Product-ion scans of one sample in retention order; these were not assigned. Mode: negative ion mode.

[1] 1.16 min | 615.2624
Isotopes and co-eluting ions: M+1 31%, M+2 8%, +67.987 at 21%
<p m="60.9041" h="2"/>;
<p m="96.9594" h="4"/>;
<p m="112.9846" h="3"/>;
<p m="215.0636" h="5"/>;
<p m="215.0898" h="10"/>;
<p m="267.0741" h="4"/>;
<p m="531.3007" h="100"/>

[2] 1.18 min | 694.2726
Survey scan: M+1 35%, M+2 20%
<p m="96.9593" h="4"/>;
<p m="112.9849" h="3"/>;
<p m="124.0069" h="6"/>;
<p m="531.3006" h="100"/>

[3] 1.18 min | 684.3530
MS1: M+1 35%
<p m="96.9591" h="4"/>;
<p m="112.9843" h="2"/>;
<p m="531.3006" h="100"/>;
<p m="532.3046" h="11"/>;
<p m="684.3524" h="6"/>

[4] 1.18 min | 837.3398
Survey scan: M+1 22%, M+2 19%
<p m="60.9127" h="3"/>;
<p m="60.9164" h="3"/>;
<p m="68.9948" h="5"/>;
<p m="96.9590" h="5"/>;
<p m="97.0648" h="2"/>;
<p m="112.9847" h="10"/>;
<p m="135.0303" h="13"/>;
<p m="267.0739" h="24"/>;
<p m="531.3005" h="100"/>;
<p m="532.3057" h="6"/>;
<p m="701.1349" h="2"/>;
<p m="837.3398" h="3"/>

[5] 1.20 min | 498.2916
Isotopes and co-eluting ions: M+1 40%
<p m="124.0062" h="1"/>;
<p m="217.4943" h="2"/>;
<p m="498.2906" h="100"/>

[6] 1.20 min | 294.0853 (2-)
<p m="59.0128" h="16"/>;
<p m="150.0417" h="5"/>;
<p m="164.0458" h="4"/>;
<p m="178.0367" h="33"/>;
<p m="189.0419" h="3"/>;
<p m="191.0580" h="3"/>;
<p m="192.0415" h="6"/>;
<p m="206.0682" h="20"/>;
<p m="207.0397" h="5"/>;
<p m="216.0526" h="5"/>;
<p m="217.0363" h="3"/>;
<p m="234.0634" h="100"/>;
<p m="294.0848" h="32"/>

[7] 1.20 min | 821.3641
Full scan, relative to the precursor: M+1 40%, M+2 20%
<p m="57.0338" h="3"/>;
<p m="60.9107" h="3"/>;
<p m="68.9948" h="4"/>;
<p m="87.0078" h="4"/>;
<p m="96.9592" h="7"/>;
<p m="112.9847" h="9"/>;
<p m="135.0307" h="6"/>;
<p m="267.0744" h="13"/>;
<p m="531.3008" h="100"/>;
<p m="532.3052" h="2"/>;
<p m="553.2826" h="3"/>;
<p m="821.3599" h="7"/>

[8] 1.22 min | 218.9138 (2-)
<p m="57.0335" h="14"/>;
<p m="59.0126" h="8"/>;
<p m="71.0128" h="9"/>;
<p m="87.0077" h="37"/>;
<p m="88.0394" h="100"/>;
<p m="89.0234" h="8"/>;
<p m="89.0429" h="9"/>;
<p m="97.0649" h="9"/>;
<p m="99.0442" h="8"/>;
<p m="133.0651" h="22"/>;
<p m="135.0308" h="8"/>;
<p m="145.0613" h="18"/>;
<p m="146.0817" h="54"/>;
<p m="147.0845" h="10"/>;
<p m="174.9889" h="25"/>;
<p m="178.9921" h="9"/>;
<p m="190.9899" h="8"/>;
<p m="191.0701" h="9"/>;
<p m="198.9996" h="8"/>;
<p m="215.3509" h="9"/>;
<p m="215.3710" h="17"/>;
<p m="215.3914" h="15"/>

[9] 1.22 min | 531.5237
<p m="60.8057" h="14"/>;
<p m="96.9592" h="100"/>;
<p m="215.4415" h="47"/>;
<p m="215.4675" h="20"/>

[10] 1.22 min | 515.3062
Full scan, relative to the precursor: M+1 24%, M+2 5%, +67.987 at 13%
<p m="57.0335" h="1"/>;
<p m="87.0076" h="1"/>;
<p m="96.9592" h="6"/>;
<p m="112.9848" h="1"/>;
<p m="113.0597" h="1"/>;
<p m="121.0287" h="1"/>;
<p m="133.0655" h="1"/>;
<p m="165.0183" h="1"/>;
<p m="177.0554" h="1"/>;
<p m="215.9824" h="3"/>;
<p m="515.3054" h="100"/>

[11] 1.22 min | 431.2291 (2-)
<p m="57.0336" h="53"/>;
<p m="59.0129" h="31"/>;
<p m="73.0285" h="17"/>;
<p m="87.0078" h="87"/>;
<p m="89.0235" h="14"/>;
<p m="95.0493" h="34"/>;
<p m="97.0650" h="37"/>;
<p m="99.0442" h="21"/>;
<p m="113.0600" h="53"/>;
<p m="131.0482" h="18"/>;
<p m="134.0354" h="23"/>;
<p m="143.0708" h="18"/>;
<p m="154.1232" h="28"/>;
<p m="155.0712" h="12"/>;
<p m="159.0661" h="17"/>;
<p m="173.0577" h="18"/>;
<p m="188.1191" h="100"/>;
<p m="199.0378" h="36"/>;
<p m="215.4625" h="42"/>;
<p m="231.0749" h="50"/>;
<p m="232.1093" h="69"/>;
<p m="249.1364" h="22"/>

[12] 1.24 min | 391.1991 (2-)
<p m="57.0336" h="73"/>;
<p m="59.0128" h="19"/>;
<p m="73.0284" h="16"/>;
<p m="83.0492" h="9"/>;
<p m="87.0078" h="100"/>;
<p m="89.0232" h="11"/>;
<p m="95.0493" h="50"/>;
<p m="97.0650" h="42"/>;
<p m="99.0442" h="35"/>;
<p m="111.0444" h="11"/>;
<p m="113.0600" h="62"/>;
<p m="127.0393" h="14"/>;
<p m="137.0598" h="9"/>;
<p m="143.0707" h="14"/>;
<p m="145.0502" h="27"/>;
<p m="159.0656" h="17"/>;
<p m="185.0816" h="10"/>;
<p m="216.0892" h="9"/>;
<p m="219.1044" h="16"/>;
<p m="259.1195" h="22"/>;
<p m="333.1551" h="27"/>;
<p m="370.9938" h="9"/>

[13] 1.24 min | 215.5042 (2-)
<p m="57.0336" h="19"/>;
<p m="59.0129" h="14"/>;
<p m="71.0126" h="6"/>;
<p m="73.0285" h="14"/>;
<p m="85.0283" h="7"/>;
<p m="87.0078" h="34"/>;
<p m="88.0392" h="6"/>;
<p m="89.0234" h="14"/>;
<p m="96.9591" h="12"/>;
<p m="97.0650" h="9"/>;
<p m="104.0343" h="13"/>;
<p m="111.0442" h="6"/>;
<p m="111.0805" h="13"/>;
<p m="113.0597" h="7"/>;
<p m="125.0964" h="50"/>;
<p m="127.0757" h="11"/>;
<p m="148.0429" h="10"/>;
<p m="153.0917" h="29"/>;
<p m="153.1280" h="27"/>;
<p m="171.1023" h="100"/>;
<p m="172.1059" h="11"/>;
<p m="197.1176" h="11"/>

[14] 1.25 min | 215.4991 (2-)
<p m="57.0336" h="16"/>;
<p m="59.0128" h="15"/>;
<p m="73.0285" h="16"/>;
<p m="87.0078" h="30"/>;
<p m="89.0235" h="14"/>;
<p m="96.9591" h="15"/>;
<p m="97.0648" h="9"/>;
<p m="104.0344" h="13"/>;
<p m="111.0442" h="6"/>;
<p m="111.0805" h="14"/>;
<p m="113.0599" h="7"/>;
<p m="115.0198" h="7"/>;
<p m="125.0965" h="46"/>;
<p m="127.0758" h="13"/>;
<p m="148.0429" h="8"/>;
<p m="153.0917" h="29"/>;
<p m="153.1280" h="32"/>;
<p m="171.1022" h="100"/>;
<p m="171.1377" h="6"/>;
<p m="172.1064" h="8"/>;
<p m="197.1178" h="14"/>;
<p m="219.0851" h="7"/>

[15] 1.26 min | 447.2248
<p m="57.0335" h="66"/>;
<p m="59.0128" h="31"/>;
<p m="71.0127" h="14"/>;
<p m="73.0287" h="22"/>;
<p m="78.9581" h="76"/>;
<p m="87.0078" h="100"/>;
<p m="89.0232" h="19"/>;
<p m="95.0494" h="30"/>;
<p m="97.0648" h="42"/>;
<p m="99.0442" h="35"/>;
<p m="113.0600" h="51"/>;
<p m="127.0392" h="18"/>;
<p m="134.0353" h="13"/>;
<p m="143.0707" h="16"/>;
<p m="145.0495" h="20"/>;
<p m="149.0004" h="64"/>;
<p m="159.0658" h="20"/>;
<p m="179.0103" h="13"/>;
<p m="188.1189" h="50"/>;
<p m="232.1094" h="37"/>;
<p m="249.1360" h="16"/>;
<p m="259.1187" h="25"/>

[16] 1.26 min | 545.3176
<p m="57.0336" h="6"/>;
<p m="59.0129" h="4"/>;
<p m="68.9947" h="17"/>;
<p m="71.0127" h="1"/>;
<p m="73.0283" h="2"/>;
<p m="83.0494" h="1"/>;
<p m="85.0287" h="1"/>;
<p m="87.0077" h="9"/>;
<p m="89.0233" h="3"/>;
<p m="95.0492" h="2"/>;
<p m="96.9592" h="7"/>;
<p m="97.0651" h="5"/>;
<p m="99.0446" h="4"/>;
<p m="112.9848" h="34"/>;
<p m="113.0601" h="4"/>;
<p m="125.0600" h="2"/>;
<p m="127.0391" h="2"/>;
<p m="127.0752" h="1"/>;
<p m="133.0652" h="3"/>;
<p m="143.0706" h="2"/>;
<p m="177.0555" h="3"/>;
<p m="545.3180" h="100"/>

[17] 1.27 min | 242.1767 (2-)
<p m="78.9581" h="6"/>;
<p m="87.0079" h="2"/>;
<p m="88.0395" h="6"/>;
<p m="89.0235" h="4"/>;
<p m="109.0402" h="1"/>;
<p m="130.0614" h="2"/>;
<p m="152.9954" h="2"/>;
<p m="168.0426" h="6"/>;
<p m="181.1594" h="28"/>;
<p m="198.1579" h="2"/>;
<p m="198.1860" h="3"/>;
<p m="216.5053" h="2"/>;
<p m="224.1657" h="7"/>;
<p m="225.1497" h="46"/>;
<p m="242.1763" h="100"/>

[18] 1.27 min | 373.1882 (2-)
<p m="57.0335" h="81"/>;
<p m="59.0128" h="43"/>;
<p m="71.0127" h="12"/>;
<p m="73.0285" h="22"/>;
<p m="85.0284" h="9"/>;
<p m="87.0078" h="100"/>;
<p m="87.0442" h="9"/>;
<p m="89.0234" h="19"/>;
<p m="95.0492" h="48"/>;
<p m="97.0649" h="28"/>;
<p m="99.0442" h="20"/>;
<p m="111.0442" h="9"/>;
<p m="111.0802" h="10"/>;
<p m="113.0599" h="62"/>;
<p m="125.0601" h="12"/>;
<p m="127.0391" h="14"/>;
<p m="129.0549" h="10"/>;
<p m="143.0708" h="23"/>;
<p m="155.0703" h="10"/>;
<p m="159.0655" h="16"/>;
<p m="215.3249" h="34"/>;
<p m="373.1861" h="78"/>

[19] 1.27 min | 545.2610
<p m="57.0336" h="20"/>;
<p m="59.0129" h="12"/>;
<p m="68.9947" h="49"/>;
<p m="71.0129" h="6"/>;
<p m="73.0286" h="5"/>;
<p m="87.0077" h="23"/>;
<p m="87.0441" h="4"/>;
<p m="89.0233" h="9"/>;
<p m="95.0493" h="8"/>;
<p m="96.9594" h="13"/>;
<p m="97.0650" h="13"/>;
<p m="99.0444" h="9"/>;
<p m="112.9847" h="100"/>;
<p m="113.0602" h="13"/>;
<p m="121.0290" h="4"/>;
<p m="125.0598" h="5"/>;
<p m="133.0655" h="7"/>;
<p m="143.0704" h="7"/>;
<p m="145.0501" h="6"/>;
<p m="159.0663" h="5"/>;
<p m="165.0190" h="5"/>;
<p m="177.0559" h="9"/>

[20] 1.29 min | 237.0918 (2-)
<p m="57.0336" h="1"/>;
<p m="79.9564" h="11"/>;
<p m="80.9641" h="1"/>;
<p m="106.9799" h="2"/>;
<p m="193.0648" h="1"/>;
<p m="193.1232" h="1"/>;
<p m="207.0812" h="1"/>;
<p m="216.9900" h="1"/>;
<p m="237.0916" h="100"/>

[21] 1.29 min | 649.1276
<p m="57.0335" h="27"/>;
<p m="59.0127" h="15"/>;
<p m="68.9947" h="22"/>;
<p m="87.0076" h="21"/>;
<p m="89.0231" h="24"/>;
<p m="97.0647" h="15"/>;
<p m="99.0441" h="17"/>;
<p m="112.9845" h="38"/>;
<p m="113.0599" h="19"/>;
<p m="176.0719" h="14"/>;
<p m="191.9733" h="58"/>;
<p m="213.0144" h="23"/>;
<p m="217.1537" h="45"/>;
<p m="275.0241" h="19"/>;
<p m="347.0112" h="15"/>;
<p m="353.0241" h="41"/>;
<p m="380.0339" h="17"/>;
<p m="386.0202" h="43"/>;
<p m="387.0242" h="15"/>;
<p m="435.0223" h="100"/>;
<p m="531.2980" h="14"/>;
<p m="629.0324" h="14"/>

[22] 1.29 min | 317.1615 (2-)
<p m="57.0336" h="52"/>;
<p m="59.0128" h="15"/>;
<p m="73.0287" h="9"/>;
<p m="83.0494" h="4"/>;
<p m="85.0289" h="4"/>;
<p m="87.0078" h="53"/>;
<p m="87.0444" h="6"/>;
<p m="88.0395" h="8"/>;
<p m="89.0236" h="4"/>;
<p m="95.0492" h="21"/>;
<p m="97.0649" h="15"/>;
<p m="99.0442" h="100"/>;
<p m="113.0599" h="25"/>;
<p m="125.0603" h="5"/>;
<p m="127.0396" h="7"/>;
<p m="129.0553" h="5"/>;
<p m="143.0709" h="12"/>;
<p m="145.0502" h="9"/>;
<p m="215.1729" h="22"/>;
<p m="259.1201" h="6"/>;
<p m="299.1530" h="5"/>;
<p m="317.1620" h="50"/>

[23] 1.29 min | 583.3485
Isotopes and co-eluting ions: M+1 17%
<p m="57.0335" h="17"/>;
<p m="59.0128" h="8"/>;
<p m="73.0284" h="6"/>;
<p m="87.0081" h="17"/>;
<p m="89.0235" h="12"/>;
<p m="96.9592" h="6"/>;
<p m="97.0649" h="17"/>;
<p m="99.0074" h="17"/>;
<p m="99.0442" h="9"/>;
<p m="112.9847" h="9"/>;
<p m="113.0601" h="7"/>;
<p m="129.0661" h="7"/>;
<p m="130.0868" h="40"/>;
<p m="172.1093" h="8"/>;
<p m="228.1360" h="6"/>;
<p m="243.1464" h="18"/>;
<p m="243.1715" h="8"/>;
<p m="270.2185" h="10"/>;
<p m="285.1574" h="47"/>;
<p m="371.2312" h="8"/>;
<p m="515.3062" h="78"/>;
<p m="583.3500" h="100"/>

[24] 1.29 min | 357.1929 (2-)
<p m="57.0336" h="36"/>;
<p m="59.0129" h="26"/>;
<p m="73.0285" h="25"/>;
<p m="83.0493" h="8"/>;
<p m="87.0078" h="100"/>;
<p m="89.0235" h="9"/>;
<p m="95.0492" h="11"/>;
<p m="97.0649" h="33"/>;
<p m="99.0442" h="15"/>;
<p m="113.0600" h="29"/>;
<p m="125.0602" h="19"/>;
<p m="130.0867" h="10"/>;
<p m="139.0757" h="9"/>;
<p m="143.0706" h="36"/>;
<p m="172.1089" h="9"/>;
<p m="185.0816" h="9"/>;
<p m="216.6631" h="20"/>;
<p m="247.1540" h="15"/>;
<p m="248.1652" h="12"/>;
<p m="249.1692" h="49"/>;
<p m="339.2191" h="14"/>;
<p m="357.1925" h="59"/>

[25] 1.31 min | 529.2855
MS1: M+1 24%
<p m="54.0408" h="1"/>;
<p m="57.0335" h="2"/>;
<p m="59.0127" h="1"/>;
<p m="80.9565" h="1"/>;
<p m="87.0077" h="2"/>;
<p m="89.0232" h="1"/>;
<p m="95.0495" h="1"/>;
<p m="95.9519" h="1"/>;
<p m="96.9592" h="12"/>;
<p m="97.0648" h="1"/>;
<p m="99.0442" h="1"/>;
<p m="112.9849" h="1"/>;
<p m="113.0601" h="1"/>;
<p m="121.0285" h="1"/>;
<p m="133.0654" h="1"/>;
<p m="165.0189" h="1"/>;
<p m="177.0554" h="1"/>;
<p m="239.2038" h="1"/>;
<p m="275.8226" h="1"/>;
<p m="326.8486" h="1"/>;
<p m="401.4714" h="1"/>;
<p m="529.2839" h="100"/>

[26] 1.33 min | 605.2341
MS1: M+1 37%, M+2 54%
<p m="57.0338" h="4"/>;
<p m="60.9185" h="2"/>;
<p m="87.0078" h="6"/>;
<p m="89.0237" h="4"/>;
<p m="96.9594" h="4"/>;
<p m="97.0651" h="2"/>;
<p m="99.0445" h="2"/>;
<p m="112.9850" h="4"/>;
<p m="113.0598" h="4"/>;
<p m="531.3005" h="100"/>;
<p m="605.2335" h="7"/>

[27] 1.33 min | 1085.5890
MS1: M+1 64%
<p m="96.9592" h="4"/>;
<p m="166.1966" h="2"/>;
<p m="177.8762" h="2"/>;
<p m="219.1035" h="5"/>;
<p m="219.1290" h="7"/>;
<p m="281.9340" h="2"/>;
<p m="330.1335" h="2"/>;
<p m="515.3044" h="9"/>;
<p m="531.3007" h="100"/>;
<p m="1053.1593" h="2"/>;
<p m="1085.5958" h="11"/>

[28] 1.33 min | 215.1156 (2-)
<p m="57.0336" h="16"/>;
<p m="59.0129" h="15"/>;
<p m="71.0128" h="7"/>;
<p m="73.0285" h="14"/>;
<p m="85.0286" h="6"/>;
<p m="87.0079" h="27"/>;
<p m="89.0236" h="12"/>;
<p m="97.0649" h="10"/>;
<p m="103.0391" h="7"/>;
<p m="111.0442" h="5"/>;
<p m="111.0808" h="15"/>;
<p m="125.0964" h="41"/>;
<p m="127.0761" h="9"/>;
<p m="137.0963" h="5"/>;
<p m="153.0915" h="26"/>;
<p m="153.1280" h="100"/>;
<p m="171.1023" h="88"/>;
<p m="171.1373" h="9"/>;
<p m="194.9874" h="7"/>;
<p m="197.0815" h="5"/>;
<p m="197.1182" h="19"/>;
<p m="219.1230" h="7"/>

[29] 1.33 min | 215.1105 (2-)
<p m="57.0336" h="14"/>;
<p m="59.0128" h="15"/>;
<p m="71.0128" h="7"/>;
<p m="73.0285" h="15"/>;
<p m="83.0492" h="6"/>;
<p m="87.0078" h="25"/>;
<p m="89.0236" h="10"/>;
<p m="97.0650" h="8"/>;
<p m="103.0389" h="8"/>;
<p m="104.0345" h="7"/>;
<p m="109.0650" h="6"/>;
<p m="111.0806" h="15"/>;
<p m="113.0600" h="5"/>;
<p m="115.0199" h="6"/>;
<p m="125.0965" h="47"/>;
<p m="127.0755" h="9"/>;
<p m="153.0916" h="28"/>;
<p m="153.1281" h="100"/>;
<p m="171.1024" h="94"/>;
<p m="171.1368" h="8"/>;
<p m="197.0822" h="6"/>;
<p m="197.1179" h="25"/>

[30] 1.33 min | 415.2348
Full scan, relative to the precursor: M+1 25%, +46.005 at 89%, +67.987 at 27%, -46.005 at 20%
<p m="57.0336" h="44"/>;
<p m="59.0128" h="35"/>;
<p m="73.0286" h="24"/>;
<p m="85.0287" h="10"/>;
<p m="87.0078" h="100"/>;
<p m="87.0444" h="8"/>;
<p m="89.0236" h="15"/>;
<p m="95.0491" h="10"/>;
<p m="97.0650" h="35"/>;
<p m="99.0442" h="18"/>;
<p m="113.0600" h="38"/>;
<p m="125.0600" h="19"/>;
<p m="127.0395" h="11"/>;
<p m="129.0552" h="13"/>;
<p m="139.0755" h="9"/>;
<p m="143.0707" h="35"/>;
<p m="171.1025" h="10"/>;
<p m="185.0815" h="9"/>;
<p m="216.0967" h="32"/>;
<p m="243.1247" h="12"/>;
<p m="307.0014" h="9"/>;
<p m="415.2289" h="69"/>

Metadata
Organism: Danio rerio
Acquired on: Thermo Q Exactive HF-X Orbitrap
This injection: material: muscle; time: 4 weeks; genotype: wild type; method: reversed phase C18, positive/negative switching, lipidomics; chromatography: Reversed phase; ACQUITY UPLC BEH C18 (100 x 2.1mm,1.7um)
Project: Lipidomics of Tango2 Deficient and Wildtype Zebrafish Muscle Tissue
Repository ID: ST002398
